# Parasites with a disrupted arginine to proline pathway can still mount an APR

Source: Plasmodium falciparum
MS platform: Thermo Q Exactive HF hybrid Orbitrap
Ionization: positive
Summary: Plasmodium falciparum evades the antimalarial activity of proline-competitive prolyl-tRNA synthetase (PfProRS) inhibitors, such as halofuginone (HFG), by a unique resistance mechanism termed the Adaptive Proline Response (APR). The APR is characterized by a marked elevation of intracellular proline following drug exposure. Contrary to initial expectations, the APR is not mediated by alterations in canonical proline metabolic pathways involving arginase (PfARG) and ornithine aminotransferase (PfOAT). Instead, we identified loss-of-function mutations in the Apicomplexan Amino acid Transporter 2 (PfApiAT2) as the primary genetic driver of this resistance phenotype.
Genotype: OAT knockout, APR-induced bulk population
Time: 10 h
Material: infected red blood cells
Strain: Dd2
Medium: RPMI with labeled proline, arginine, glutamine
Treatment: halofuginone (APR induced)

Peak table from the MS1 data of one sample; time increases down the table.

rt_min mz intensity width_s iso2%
4.01 666.132 7.8e5 9 -
4.02 100.076 2.6e6 1 -
4.02 250.988 1.7e6 2 -
4.03 158.027 9.1e5 4 -
4.04 187.225 1.5e6 2 -
4.04 194.067 1.2e6 3 -
4.04 265.003 7.4e5 73 -
4.04 102.128 4.9e5 4 -
4.06 100.076 2.7e6 2 -
4.06 194.067 1.4e6 1 -
4.06 177.043 4.3e5 3 -
4.07 125.091 1.3e6 1 -
4.08 216.085 5.9e5 1 -
4.08 198.185 3.5e6 2 -
4.09 153.077 4.2e5 2 -
4.09 194.067 1.6e6 2 -
4.09 151.096 1.3e6 9 -
4.10 100.076 2.5e6 2 -
4.10 158.027 1.1e6 5 -
4.10 118.065 4.6e5 12 -
4.11 102.128 4.6e5 2 -
4.12 198.185 3.4e6 2 -
4.12 196.170 2.4e6 2 -
4.12 194.067 1.5e6 2 -
4.13 100.076 2.6e6 2 -
4.14 198.185 3.4e6 2 -
4.14 102.128 5.0e5 3 -
4.15 177.043 4.6e5 4 -
4.15 187.225 2.0e6 5 -
4.15 250.988 1.6e6 5 -
4.15 279.093 1.3e6 40 -
4.15 195.088 1.2e6 2 -
4.15 100.076 2.6e6 2 -
4.16 158.027 9.6e5 2 -
4.17 102.128 4.6e5 2 -
4.17 196.170 2.5e6 5 -
4.17 195.088 1.2e6 3 -
4.17 177.043 5.5e5 2 -
4.17 139.050 4.6e5 2 -
4.18 194.067 1.3e6 2 -
4.19 100.076 2.7e6 1 -
4.20 118.065 4.5e5 5 -
4.21 139.050 7.6e5 2 -
4.21 121.040 4.8e5 2 -
4.22 195.088 9.5e5 1 -
4.23 114.092 6.3e5 5 -
4.24 139.050 8.6e5 3 -
4.25 250.988 1.4e6 2 -
4.25 671.159 5.7e5 6 34
4.25 121.040 5.2e5 3 -
4.26 118.065 4.7e5 1 -
4.26 158.027 1.2e6 6 -
4.28 250.988 1.3e6 4 -
4.28 618.155 1.2e6 6 -
4.28 654.132 8.9e5 6 32
4.28 664.161 1.7e6 6 8
4.28 717.164 1.0e6 5 28
4.28 139.050 9.0e5 4 -
4.28 700.137 6.7e5 5 24
4.29 158.027 1.3e6 2 -
4.29 141.000 4.6e5 6 -
4.29 130.159 6.9e5 9 -
4.29 195.123 6.8e5 2 -
4.29 144.081 4.8e5 4 -
4.29 198.185 3.4e6 6 -
4.29 196.170 2.5e6 6 -
4.30 177.043 5.7e5 8 -
4.30 179.041 5.5e5 7 -
4.32 198.185 3.3e6 4 -
4.32 118.065 5.7e5 4 -
4.32 100.076 2.6e6 2 -
4.33 195.088 7.6e5 2 -
4.33 196.170 2.4e6 4 -
4.33 141.000 4.3e5 4 -
4.34 195.088 7.6e5 1 -
4.34 179.041 5.8e5 4 -
4.35 158.027 1.3e6 3 -
4.36 100.076 2.3e6 1 -
4.37 141.000 4.7e5 3 -
4.37 100.076 2.4e6 2 -
4.37 202.217 4.1e5 20 -
4.38 177.043 6.1e5 7 -
4.39 198.185 3.1e6 1 -
4.39 196.170 2.2e6 1 -
4.39 130.159 1.2e6 6 -
4.39 703.184 8.1e5 3 27
4.39 650.181 1.5e6 3 8
4.39 250.987 1.4e6 4 -
4.40 195.123 2.2e6 6 -
4.40 195.088 7.3e5 11 -
4.40 179.040 6.3e5 3 -
4.43 298.096 3.7e6 7 5
4.43 196.170 2.3e6 2 -
4.43 195.123 2.2e6 5 -
4.43 288.289 2.3e6 6 -
4.43 314.091 2.2e6 7 -
4.43 179.041 6.2e5 2 -
4.44 158.027 1.6e6 2 -
4.44 141.000 5.7e5 2 -
4.44 130.159 1.8e6 4 -
4.44 118.065 6.8e5 8 -
4.44 177.043 6.4e5 2 -
4.44 202.216 4.9e5 4 -
4.47 158.027 1.8e6 3 -
4.47 141.000 6.4e5 3 -
4.48 102.128 4.0e5 3 -
4.48 74.096 5.0e5 2 -
4.48 177.043 4.6e5 2 -
4.49 130.159 2.0e6 2 -
4.49 100.076 2.5e6 6 -
4.50 100.076 2.4e6 1 -
4.50 158.027 2.0e6 3 -
4.52 198.185 3.4e6 2 -
4.52 196.170 2.4e6 6 -
4.52 250.987 1.2e6 5 -
4.52 202.216 6.3e5 1 -
4.52 130.159 2.3e6 2 -
4.52 177.043 5.2e5 9 -
4.54 118.065 8.2e5 5 -
4.55 198.185 3.3e6 1 -
4.55 196.170 2.4e6 2 -
4.55 202.217 7.1e5 3 -
4.55 130.159 2.4e6 2 -
4.56 186.225 6.1e5 2 -
4.56 102.128 4.3e5 4 -
4.58 130.159 2.7e6 1 -
4.59 158.027 2.0e6 4 -
4.60 202.216 8.0e5 2 -
4.61 186.217 4.2e5 8 -
4.61 152.107 6.2e5 3 -
4.62 250.988 1.3e6 6 -
4.62 102.128 4.1e5 2 -
4.63 158.027 2.1e6 2 -
4.63 216.085 1.2e6 8 -
4.63 118.065 9.6e5 3 -
4.64 198.185 3.2e6 3 -
4.64 130.159 3.0e6 1 -
4.64 196.170 2.4e6 3 -
4.64 118.065 8.3e5 2 -
4.64 202.217 9.6e5 3 -
4.65 250.988 1.1e6 1 -
4.65 74.096 4.0e5 4 -
4.66 102.128 4.0e5 6 -
4.66 550.629 5.8e5 4 9
4.67 198.185 3.4e6 2 -
4.67 100.076 2.7e6 8 -
4.67 139.050 6.9e5 2 -
4.67 196.170 2.3e6 2 -
4.68 186.217 4.9e5 7 -
4.68 250.987 1.1e6 14 -
4.69 244.263 9.7e5 8 -
4.69 130.159 3.8e6 4 -
4.69 158.027 2.0e6 2 -
4.70 216.085 1.2e6 6 -
4.70 141.000 7.9e5 3 -
4.71 100.076 2.5e6 7 -
4.71 599.503 1.1e6 4 -
4.71 125.090 6.8e5 9 -
4.72 139.050 8.4e5 5 -
4.73 202.217 1.3e6 6 -
4.73 601.519 2.4e6 4 -
4.74 158.027 2.1e6 2 -
4.74 186.217 5.1e5 7 -
4.75 603.535 3.0e6 4 -
4.75 186.217 6.5e5 6 -
4.75 573.487 5.1e5 4 -
4.75 575.503 1.5e6 4 -
4.75 225.098 7.2e5 10 -
4.76 202.217 1.4e6 2 -
4.76 313.273 9.7e5 8 -
4.78 196.170 2.2e6 2 -
4.79 577.519 1.4e6 5 9
4.79 242.284 5.3e5 3 -
4.80 298.346 1.6e6 2 -
4.80 177.043 6.2e5 15 -
4.80 179.041 6.0e5 28 -
4.81 358.331 4.5e5 13 -
4.82 202.216 1.9e6 3 -
4.82 83.081 5.8e5 2 -
4.82 83.082 4.4e5 2 -
4.82 333.329 4.1e5 2 -
4.82 196.170 2.1e6 2 -
4.82 270.315 7.1e5 3 -
4.83 141.000 7.6e5 8 -
4.83 158.027 2.0e6 5 -
4.83 216.085 1.2e6 10 -
4.83 91.054 5.3e5 3 -
4.84 215.093 3.1e6 49 -
4.85 76.073 5.9e5 2 -
4.85 340.357 5.6e5 3 -
4.85 76.074 4.6e5 2 -
4.85 374.341 8.4e5 3 -
4.85 286.274 6.2e5 11 -
4.86 196.170 2.1e6 2 -
4.86 272.294 6.7e5 13 -
4.86 296.305 4.9e5 2 -
4.86 202.216 2.8e6 4 -
4.86 244.263 1.7e6 10 -
4.87 198.185 2.9e6 2 -
4.87 429.216 5.3e5 2 -
4.87 330.300 1.7e6 12 -
4.88 300.289 3.1e6 2 5
4.88 268.274 3.1e6 2 -
4.88 239.149 1.1e6 9 -
4.88 368.424 1.1e6 2 -
4.88 144.982 8.6e5 16 -
4.88 278.284 4.2e5 2 -
4.88 187.219 8.7e5 2 -
4.89 74.096 5.8e5 2 -
4.89 198.185 3.3e6 2 -
4.90 164.056 7.7e5 2 -
4.90 146.980 4.6e5 9 -
4.91 244.263 3.1e6 4 -
4.91 358.367 1.6e6 2 -
4.91 144.982 1.1e6 1 -
4.91 304.284 7.5e5 11 -
4.91 131.162 7.1e5 12 -
4.92 196.170 2.1e6 3 -
4.92 158.027 2.1e6 1 -
4.92 187.144 9.1e5 14 -
4.92 198.185 3.1e6 3 -
4.92 100.076 2.4e6 6 -
4.93 144.982 1.0e6 1 -
4.93 118.065 7.7e5 5 -
4.93 318.278 5.2e5 3 -
4.94 141.000 6.2e5 1 -
4.94 182.190 5.3e5 6 -
4.94 102.128 5.2e5 10 -
4.94 145.097 4.4e5 10 -
4.94 164.057 1.3e6 3 -
4.94 187.144 1.0e6 7 -
4.94 72.071 4.4e5 8 -
4.96 198.185 2.8e6 2 -
4.97 131.162 8.3e5 3 -
4.97 164.057 1.0e6 3 -
4.97 144.982 1.6e6 3 43
4.97 141.000 6.0e5 1 -
4.97 179.040 6.0e5 3 -
4.98 102.128 5.4e5 4 -
4.99 216.085 9.4e5 13 -
4.99 158.027 1.6e6 6 -
4.99 118.065 7.8e5 7 -
5.02 138.049 1.6e6 3 -
5.02 141.000 5.4e5 1 -
5.03 179.040 6.2e5 2 -
5.03 138.043 4.2e5 5 -
5.03 143.118 8.7e5 1 -
5.04 138.049 1.6e6 1 -
5.04 198.185 2.8e6 5 -
5.04 100.076 2.1e6 2 -
5.04 196.170 1.9e6 4 -
5.04 179.040 6.2e5 2 -
5.05 187.225 8.6e5 2 -
5.05 141.000 5.6e5 2 -
5.05 100.076 2.1e6 2 -
5.07 141.000 5.7e5 4 -
5.08 108.081 4.1e5 2 -
5.09 713.066 1.3e6 30 -
5.09 446.053 1.3e6 30 -
5.09 711.069 1.2e6 29 -
5.09 715.063 1.0e6 30 -
5.09 499.057 8.4e5 30 -
5.09 448.050 8.2e5 29 -
5.09 177.043 7.0e5 10 -
5.09 179.040 6.8e5 2 -
5.09 102.128 6.8e5 11 -
5.09 501.054 6.6e5 30 -
5.09 497.059 6.5e5 31 -
5.09 717.060 6.1e5 30 -
5.09 709.071 5.6e5 29 -
5.09 442.059 4.5e5 43 -
5.09 287.044 4.1e5 66 -
5.09 143.118 1.4e6 4 -
5.10 198.185 2.6e6 3 -
5.10 342.044 6.9e5 19 -
5.10 130.159 4.5e5 4 -
5.10 283.049 4.4e5 20 -
5.11 143.118 1.7e6 5 -
5.11 100.076 2.0e6 3 -
5.12 118.065 5.6e5 2 -
5.13 338.050 2.0e6 42 -
5.13 444.056 1.2e6 43 -
5.13 177.043 6.7e5 2 -
5.13 393.050 4.5e5 31 -
5.14 179.041 8.0e5 3 -
5.14 141.000 4.9e5 3 -
5.15 340.047 1.6e6 19 -
5.15 336.052 1.1e6 27 -
5.15 285.046 6.5e5 42 -
5.15 391.053 5.0e5 33 -
5.15 100.076 2.0e6 2 -
5.16 198.185 2.5e6 1 -
5.16 100.076 2.0e6 3 -
5.16 122.097 7.2e5 8 -
5.16 118.065 5.8e5 5 -
5.17 177.043 7.1e5 3 -
5.17 179.040 6.9e5 2 -
5.18 101.071 4.4e5 1 -
5.18 742.537 4.2e5 3 -
5.19 100.076 1.8e6 3 -
5.20 186.222 1.5e6 2 -
5.20 718.537 7.4e5 3 -
5.20 720.553 4.8e5 3 11
5.20 125.090 4.8e5 24 -
5.20 165.113 1.0e6 15 -
5.20 690.505 6.7e5 3 -
5.20 101.071 5.7e5 8 -
5.21 692.521 1.4e6 4 9
5.21 651.534 9.3e5 3 -
5.21 624.505 5.8e5 3 -
5.21 173.021 5.7e5 1 -
5.22 143.118 5.8e5 3 -
5.22 790.558 3.4e6 3 -
5.22 625.518 3.3e6 4 -
5.22 775.547 2.6e6 3 -
5.22 339.289 2.4e6 3 2
5.22 627.534 2.1e6 3 -
5.22 591.535 1.7e6 3 12
5.22 788.542 1.7e6 3 -
5.22 186.222 1.6e6 1 -
5.22 773.531 1.4e6 3 -
5.22 597.487 1.4e6 3 -
5.22 589.519 1.4e6 3 -
5.22 623.502 1.2e6 3 -
5.22 771.515 1.1e6 3 -
5.22 653.550 7.1e5 4 7
5.22 629.551 5.5e5 3 -
5.22 313.273 5.1e5 3 -
5.22 493.292 4.5e5 3 -
5.22 786.526 4.4e5 3 -
5.22 564.506 4.1e5 3 -
5.22 652.537 4.1e5 3 -
5.23 573.487 2.8e6 3 -
5.23 749.531 2.4e6 3 13
5.23 764.542 2.4e6 3 -
5.23 549.488 1.9e6 3 -
5.23 794.591 1.4e6 3 13
5.23 747.516 1.1e6 3 -
5.23 777.564 8.8e5 3 18
5.23 173.021 8.5e5 2 -
5.23 74.096 8.2e5 8 -
5.23 762.526 6.7e5 3 -
5.23 337.273 6.7e5 3 -
5.23 98.984 4.9e5 3 -
5.23 449.148 4.7e5 3 -
5.23 587.503 4.3e5 3 -
5.23 797.531 4.3e5 3 -
5.23 158.027 1.8e6 3 -
5.23 196.170 1.6e6 3 -
5.24 493.388 7.0e5 3 -
5.24 186.222 1.5e6 2 -
5.24 563.503 1.2e6 3 -
5.24 574.491 1.1e6 3 -
5.24 768.564 6.9e5 3 -
5.24 467.373 6.0e5 3 -
5.24 466.175 4.5e5 3 -
5.25 268.104 9.9e5 6 -
5.26 141.000 6.6e5 4 -
5.27 137.046 2.1e6 5 -
5.27 186.222 1.7e6 13 -
5.27 300.201 5.0e5 6 -
5.28 165.113 5.5e5 17 -
5.29 100.076 2.5e6 4 -
5.29 158.027 1.5e6 5 -
5.30 250.988 1.1e6 3 -
5.31 198.185 3.3e6 8 -
5.31 196.170 2.3e6 4 -
5.31 195.088 8.2e5 4 -
5.33 198.185 3.4e6 1 -
5.33 137.046 1.5e6 10 -
5.33 195.088 8.4e5 1 -
5.35 100.076 2.7e6 4 -
5.35 147.040 2.0e6 1 -
5.35 250.988 1.3e6 2 -
5.35 80.948 4.2e5 16 -
5.36 74.096 1.8e6 22 -
5.36 102.128 7.5e5 18 -
5.36 83.060 5.2e5 2 -
5.36 616.176 4.2e5 22 -
5.36 89.034 7.0e5 2 -
5.39 250.988 1.5e6 3 -
5.39 100.076 2.8e6 3 -
5.40 198.185 3.7e6 4 -
5.40 158.027 1.9e6 7 -
5.41 527.403 4.2e5 4 -
5.42 118.065 7.5e5 28 -
5.42 228.108 4.6e5 8 -
5.43 216.085 9.7e5 20 -
5.43 196.170 2.7e6 10 -
5.44 198.185 3.7e6 3 -
5.44 100.076 2.8e6 6 -
5.44 265.003 4.9e5 17 -
5.44 339.289 5.8e5 3 -
5.45 279.093 1.2e6 18 -
5.47 172.133 1.0e6 14 -
5.47 198.185 3.8e6 2 -
5.48 152.057 8.1e5 3 -
5.49 513.319 4.7e5 3 -
5.50 124.087 3.9e6 2 -
5.50 250.988 2.0e6 8 -
